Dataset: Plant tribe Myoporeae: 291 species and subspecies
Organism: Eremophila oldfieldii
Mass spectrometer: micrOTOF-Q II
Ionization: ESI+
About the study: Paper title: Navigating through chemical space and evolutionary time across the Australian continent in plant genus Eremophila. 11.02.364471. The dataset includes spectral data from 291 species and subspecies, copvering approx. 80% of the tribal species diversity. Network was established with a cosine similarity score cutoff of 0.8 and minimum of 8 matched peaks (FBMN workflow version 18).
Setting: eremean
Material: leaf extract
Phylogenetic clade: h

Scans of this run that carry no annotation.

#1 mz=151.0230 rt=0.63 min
128.0194:18 112.0060:11 111.0110:7 110.0093:46 96.9888:8 88.9927:6 87.9914:6 86.9926:32 82.0129:16 69.9817:8 68.9816:100 68.0155:8 67.0303:5 66.0217:18

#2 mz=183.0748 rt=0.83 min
136.0741:5 111.0496:6 99.0450:7 91.0558:15 87.0454:10 85.0294:32 83.0480:33 81.0304:7 73.0288:7 71.0482:10 70.0351:6 69.0327:100 61.0296:7

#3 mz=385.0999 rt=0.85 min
207.0561:1 206.0724:5 205.0689:100 203.0546:5 202.0574:2 185.0377:2 97.0334:1 69.0344:2

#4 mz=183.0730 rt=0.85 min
147.0462:11 119.0451:10 111.0448:14 107.0460:10 99.0470:7 91.0540:28 87.0436:9 85.0270:28 83.0522:11 81.0329:14 79.0512:17 77.0400:7 69.0328:100 67.0555:8

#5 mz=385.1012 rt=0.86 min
206.0713:9 205.0701:100 204.0574:4 203.0513:25 202.0546:6 201.0492:4 185.0379:4 183.0770:4 147.0759:4 113.0187:5

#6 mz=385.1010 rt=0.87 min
380.0638:8 206.0705:6 205.0662:100 203.0542:17 202.0438:7 185.0506:6 184.0583:6 165.0592:7 163.0405:8 137.0573:7 85.0275:5

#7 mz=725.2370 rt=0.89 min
365.1132:5 345.1171:5 327.1071:4 309.0968:5 267.0887:11 201.0757:12 184.0671:9 183.0661:100 166.0596:7 165.0551:69 147.0470:3 145.0483:4 137.0581:4 123.0425:9

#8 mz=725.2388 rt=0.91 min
365.1149:4 345.1320:5 327.1100:5 309.0954:9 267.0889:13 201.0760:13 184.0665:18 183.0657:100 166.0589:6 165.0542:74 163.0603:11 147.0441:4 137.0565:5 123.0435:12

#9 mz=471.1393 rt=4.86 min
325.0844:13 307.0962:4 217.0527:5 181.0566:7 164.0423:15 163.0378:100 147.0613:12 129.0542:21 127.0380:4 97.0280:4 85.0274:40 71.0488:37

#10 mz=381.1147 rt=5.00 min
317.2365:4 229.1188:3 183.0609:5 166.0546:4 165.0520:16 164.0412:17 163.0989:4 163.0385:100 153.0570:4 147.1166:4 145.0247:4 137.0606:3 135.0465:4 105.0861:5

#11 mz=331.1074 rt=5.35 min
216.1366:6 178.1046:7 137.0589:7 132.0516:14 131.0480:100 121.0298:7 109.0638:7 104.0541:5 103.0523:18 97.0306:6 91.0515:7 81.0687:5

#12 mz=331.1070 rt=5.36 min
292.9773:6 241.1255:5 149.0990:7 132.0592:14 131.0496:100 123.0389:5 121.0272:4 111.0462:5 107.0472:9 103.0560:24 97.0269:4 81.0673:8 81.0300:5 69.0294:5

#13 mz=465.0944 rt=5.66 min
305.0513:5 304.0487:19 303.0495:100 288.0598:6 287.0544:19 145.0583:5 127.0349:12 85.0293:9

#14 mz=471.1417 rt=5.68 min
326.1420:2 325.1006:7 193.0635:3 181.0469:2 164.0437:10 163.0378:100 148.0830:4 147.0626:5 129.0546:18 111.0402:2 97.0345:4 85.0274:43 72.0525:2 71.0501:23

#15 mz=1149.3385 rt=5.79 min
671.2531:9 491.1548:10 479.1594:27 472.1513:8 471.1491:50 363.1129:31 345.0983:8 327.0938:7 326.0988:24 325.0916:100 311.1204:8 309.0953:14 183.0679:13 163.0368:46

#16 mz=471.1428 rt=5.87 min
326.0988:2 325.0918:13 309.0980:3 181.0499:3 164.0422:9 163.0394:100 147.0642:7 130.0629:2 129.0551:19 103.0364:2 97.0265:2 85.0282:41 83.0509:2 71.0486:26

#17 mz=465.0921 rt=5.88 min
305.0556:2 304.1372:3 304.0539:16 303.0496:100 289.0650:4 288.0582:3 287.0568:15 286.1202:3 145.0476:6 127.0400:9 97.0269:3 85.0276:12

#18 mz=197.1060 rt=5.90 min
179.1082:19 161.0958:24 135.1153:18 135.0835:9 134.1083:9 133.1012:100 131.0854:12 119.0599:11 109.0992:9 107.0851:81 105.0705:58 93.0712:42 91.0533:49 79.0535:23

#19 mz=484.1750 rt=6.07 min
267.0865:55 249.0800:15 231.0707:14 201.0335:6 153.1285:11 133.1040:6 127.0379:14 123.0641:7 106.0389:6 105.0339:100

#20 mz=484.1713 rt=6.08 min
393.2362:3 268.0948:5 267.0856:46 249.0763:14 231.0659:9 201.0334:4 183.0243:3 153.1297:3 145.0528:7 127.0398:12 123.0407:5 106.0361:7 105.0338:100

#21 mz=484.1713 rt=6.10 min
268.0949:5 267.0867:47 250.0778:5 249.1327:3 249.0727:14 246.2205:5 231.0641:7 201.0308:5 165.0501:4 145.0482:6 127.0427:18 123.0459:4 106.0382:8 105.0344:100

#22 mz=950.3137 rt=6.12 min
485.1894:7 484.1808:24 286.0983:4 285.0941:21 268.0897:18 267.2082:4 267.0862:100 169.1841:3

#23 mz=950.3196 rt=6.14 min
485.1799:9 484.1854:27 481.1448:5 449.1318:4 407.3927:4 285.1011:13 268.0894:22 267.0865:100 127.0327:4

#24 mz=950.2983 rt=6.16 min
485.1933:8 484.1801:25 449.1505:3 413.1104:3 286.0953:5 285.0994:21 268.0904:12 267.0868:100

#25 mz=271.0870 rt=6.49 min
149.0634:10 131.0544:7 122.0703:7 121.0655:99 105.0328:52 104.0603:6 103.0545:100 94.0729:16 93.0696:86 91.0545:40 80.0603:6 79.0564:20 78.0426:6 77.0382:51

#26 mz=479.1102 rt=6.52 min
319.0824:4 318.0645:18 317.0677:100 267.0964:5 249.0800:3 177.0540:3 145.0491:5 127.0370:4 123.0456:3 118.0378:3 105.0330:9 97.0291:5 85.0279:11 69.0314:5

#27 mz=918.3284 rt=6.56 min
469.1889:12 468.1857:41 434.2093:6 434.1523:8 433.1472:41 416.1285:5 415.1476:7 272.1036:18 271.0959:100 254.0956:4 253.0883:21 149.0576:17 131.0465:6 121.0609:7

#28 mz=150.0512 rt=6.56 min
119.0455:6 105.0433:9 103.0532:17 102.0488:6 95.0454:13 93.0679:9 92.0579:7 91.0540:58 89.0371:5 81.0339:11 79.0533:5 78.0459:6 77.0386:100 65.0389:10

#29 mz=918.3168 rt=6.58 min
690.8012:5 469.1825:15 468.1871:65 434.1492:17 433.1505:48 415.1528:11 399.7164:5 272.1376:9 272.0959:21 271.0970:100 254.0891:5 253.0869:26 149.0616:15 131.0488:5

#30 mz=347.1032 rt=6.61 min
183.0667:3 177.0548:1 165.0546:3 148.0468:14 147.0443:100 137.0594:1 121.0276:1 119.0484:10 109.0684:2 107.0831:2 97.0268:2 91.0517:3 81.0695:1 79.0546:3

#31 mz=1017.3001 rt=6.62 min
509.1644:12 491.1581:11 348.1100:14 347.1146:52 330.1016:7 329.1047:16 311.1403:6 311.0909:15 309.0922:6 184.0662:5 183.0647:69 165.0553:14 148.0479:9 147.0446:100

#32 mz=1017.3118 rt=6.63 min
509.1774:5 491.1461:11 473.1451:7 348.1189:11 347.1130:65 330.1309:7 329.0978:23 311.0810:7 309.0966:5 184.0739:6 183.0647:46 165.0598:12 148.0460:9 147.0443:100

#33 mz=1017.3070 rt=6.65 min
492.1618:7 491.1547:10 473.1445:7 348.1184:11 347.1112:54 329.1086:29 327.1020:7 311.0981:7 309.1059:7 184.0616:7 183.0683:68 165.0556:10 148.0500:17 147.0448:100

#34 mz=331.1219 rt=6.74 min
165.0514:11 149.0991:15 137.0588:14 132.0502:15 131.0492:100 123.0514:10 121.1009:11 119.0494:25 109.0675:19 103.0556:13 93.0719:12 91.0566:17 81.0693:14 79.0574:11

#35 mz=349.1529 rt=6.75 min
165.0588:9 150.1055:14 149.0950:100 147.0498:9 137.0604:8 121.1034:27 121.0274:8 119.0482:20 109.0636:9 107.0491:8 93.0686:22 91.0541:12 81.0675:24 79.0526:15

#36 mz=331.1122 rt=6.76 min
165.0561:11 149.0947:14 147.0444:4 137.0617:10 132.0526:9 131.0496:100 121.1032:5 119.0479:19 109.0649:12 103.0529:12 93.0679:11 91.0538:17 81.0703:12 79.0564:7

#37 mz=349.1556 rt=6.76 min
183.0677:20 165.0543:18 150.0979:17 149.0973:100 147.0410:11 137.0591:23 131.0872:10 121.1012:18 119.0539:16 109.0667:14 93.0696:35 91.0539:27 81.0704:24 79.0540:16

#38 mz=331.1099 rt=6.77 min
165.0565:10 149.0949:12 137.0600:10 132.0517:12 131.0492:100 119.0493:12 109.0638:11 107.0500:3 103.0546:11 95.0501:5 93.0692:12 91.0551:14 81.0694:19 79.0548:6

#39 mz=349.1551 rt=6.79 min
183.0665:24 165.0549:19 149.0962:100 147.0445:16 137.0602:20 121.1009:22 119.0507:22 109.0653:16 107.0497:10 95.0502:14 93.0702:36 91.0551:24 81.0702:22 79.0529:19

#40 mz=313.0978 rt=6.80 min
259.0966:5 213.0891:2 165.0561:4 147.0757:2 137.0602:3 132.0532:11 131.0496:100 119.0504:4 109.0670:3 103.0561:15 91.0532:8 81.0709:2 79.0538:2 77.0364:3

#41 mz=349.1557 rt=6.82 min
183.0678:9 167.1022:9 165.0524:12 150.1008:11 149.0959:100 147.0437:7 137.0593:17 121.1022:14 119.0508:24 109.0677:11 93.0695:25 91.0538:26 81.0688:28 79.0566:10

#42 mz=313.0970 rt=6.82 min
259.1020:2 165.0570:5 149.0967:2 137.0610:2 132.0526:12 131.0493:100 119.0518:2 109.0656:3 104.0572:3 103.0546:19 91.0533:7 81.0689:3 79.0533:2 77.0368:2

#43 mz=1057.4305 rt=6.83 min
529.2388:13 511.2173:13 493.2028:13 368.1808:13 367.1743:51 350.1709:14 349.1645:100 332.1559:9 331.1555:40 184.0690:10 183.0658:94 167.1089:9 165.0539:15 149.0960:14

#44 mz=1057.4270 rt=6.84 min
529.2222:13 511.2162:11 493.2062:15 368.1804:14 367.1760:47 350.1692:19 349.1642:95 332.1524:10 331.1539:48 184.0672:9 183.0661:100 167.1067:9 165.0538:25 149.0969:13

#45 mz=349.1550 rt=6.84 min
183.0674:11 165.0548:13 150.1007:10 149.0967:100 147.0432:10 137.0613:14 121.0991:24 119.0497:26 109.0651:7 97.0276:8 93.0696:35 91.0527:21 81.0684:22 79.0538:26

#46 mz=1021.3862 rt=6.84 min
511.2029:21 494.1747:25 493.1704:66 349.1606:11 332.1211:19 331.1178:100 314.1154:10 313.1073:70 295.0984:9 293.1055:9 183.0639:13 165.0544:17 147.0390:9 131.0483:25

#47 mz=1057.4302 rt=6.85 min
529.2367:15 511.2171:15 493.2034:10 368.1783:12 367.1746:56 350.1690:18 349.1625:100 332.1632:11 331.1556:48 313.1405:10 184.0693:10 183.0645:94 165.0533:18 149.0963:10

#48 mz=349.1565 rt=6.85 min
183.0649:17 165.0564:26 150.0973:14 149.0972:100 147.0443:12 137.0581:11 131.0851:13 121.1013:40 119.0486:38 95.0493:14 93.0694:52 91.0534:29 81.0688:48 79.0531:30

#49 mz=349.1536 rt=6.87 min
165.0567:15 150.1006:11 149.0954:100 147.0425:15 137.0591:17 121.1034:24 119.0499:28 109.0621:9 107.0487:7 95.0489:11 93.0709:32 91.0558:25 81.0698:24 79.0550:14

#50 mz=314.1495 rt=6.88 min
215.1049:3 169.0982:4 165.0552:2 147.0808:10 132.0525:8 131.0493:100 119.0870:5 119.0500:6 109.0656:4 103.0542:16 97.0279:13 93.0682:3 91.0538:12 81.0696:3

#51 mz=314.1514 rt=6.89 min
197.0972:4 165.0568:4 148.0879:5 147.0817:13 132.0541:11 131.0499:100 119.0859:14 119.0495:7 109.1015:5 103.0546:22 97.0282:18 93.0707:5 91.0551:20 81.0687:5

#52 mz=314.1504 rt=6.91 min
165.0567:5 147.0828:15 132.0530:10 131.0491:100 119.0871:11 119.0490:8 117.0694:4 109.1017:7 109.0648:6 103.0548:21 98.0316:5 97.0289:19 93.0705:4 91.0539:22

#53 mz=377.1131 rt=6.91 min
178.0575:12 177.0551:100 165.0554:2 149.0645:1 146.0324:2 145.0293:19 137.0577:2 121.0293:1 119.0553:2 117.0298:3 95.0466:2 87.0409:1 81.0699:2 69.0320:1

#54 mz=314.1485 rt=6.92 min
187.1105:6 147.0791:16 147.0453:11 132.0527:11 131.0492:100 119.0853:13 109.1017:11 105.0686:8 103.0555:19 97.0286:23 93.0677:7 91.0545:36 79.0577:7 67.0555:7

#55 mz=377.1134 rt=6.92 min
178.0558:14 177.0556:100 165.0533:3 149.0580:2 147.0456:2 146.0300:5 145.0295:17 137.0579:1 136.0460:1 119.0552:1 117.0329:3 89.0389:1 81.0655:1 79.0533:1

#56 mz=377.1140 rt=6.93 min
183.0708:1 179.0571:2 178.0595:11 177.0548:100 165.0547:2 149.0623:1 147.0418:1 146.0291:2 145.0282:15 117.0356:2 81.0669:1

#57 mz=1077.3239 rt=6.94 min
540.1816:2 539.1806:4 521.1870:4 378.1283:7 377.1240:29 360.1192:3 359.1140:11 341.0972:6 339.1109:2 195.0655:3 183.0674:16 178.0572:9 177.0547:100 165.0548:4

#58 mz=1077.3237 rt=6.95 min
539.1750:4 521.1664:4 378.1285:6 377.1221:36 360.1147:3 359.1114:14 341.1035:4 339.1117:3 195.0638:5 184.0719:3 183.0642:25 178.0594:6 177.0548:100 165.0522:5

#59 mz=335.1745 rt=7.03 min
167.1024:11 151.0746:50 150.0985:8 149.0955:100 133.0663:9 123.0811:18 121.1003:31 109.0675:10 105.0706:19 95.0837:31 93.0700:25 83.0483:6 81.0706:24 79.0556:10

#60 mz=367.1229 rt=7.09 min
201.0328:8 183.0273:14 155.0219:20 149.0949:100 147.0659:7 125.0160:10 121.1008:38 108.0579:12 107.0486:37 94.0725:7 93.0702:69 93.0346:12 91.0540:7 79.0556:24
